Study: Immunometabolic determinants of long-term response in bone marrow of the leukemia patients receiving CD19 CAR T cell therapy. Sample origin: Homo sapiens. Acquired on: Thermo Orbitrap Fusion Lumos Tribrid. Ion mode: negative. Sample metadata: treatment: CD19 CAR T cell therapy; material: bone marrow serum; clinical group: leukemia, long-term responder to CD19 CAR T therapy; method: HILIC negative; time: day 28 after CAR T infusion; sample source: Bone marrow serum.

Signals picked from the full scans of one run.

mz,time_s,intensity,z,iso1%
198.114,390,9.2e4,-,-
393.053,390,9.1e4,-,-
72.009,390,7.8e4,-,-
219.077,390,7.6e4,-,-
323.064,390,7.1e4,-,-
221.011,390,7.1e4,-,-
137.987,390,6.9e4,-,-
353.140,390,6.9e4,-,-
148.049,390,8.6e5,1,9
147.045,390,6.9e5,-,-
257.984,390,5.0e5,1,11
115.921,390,3.0e5,-,-
246.075,390,2.4e5,-,-
195.045,390,2.1e5,-,-
277.015,390,1.7e5,-,-
116.051,390,1.7e5,-,-
245.984,390,1.4e5,-,-
319.000,390,1.4e5,-,-
222.030,390,1.3e5,-,-
250.982,390,1.2e5,-,-
239.059,390,1.2e5,-,-
129.019,390,1.0e5,-,-
134.891,390,9.1e4,-,-
432.954,390,8.7e4,-,-
429.155,390,7.5e4,-,-
148.991,390,7.5e4,-,-
114.020,390,7.5e4,-,-
220.007,390,6.9e4,-,-
279.012,390,6.8e4,-,-
487.113,390,6.7e4,-,-
321.147,390,6.7e4,-,-
261.041,391,7.3e5,1,15
189.040,391,6.3e5,1,8
285.086,391,1.9e5,-,-
116.010,391,1.3e5,-,-
320.997,391,1.2e5,-,-
259.018,391,8.6e4,-,-
210.932,392,3.3e5,-,-
155.002,392,2.8e5,-,-
159.939,392,1.8e5,-,-
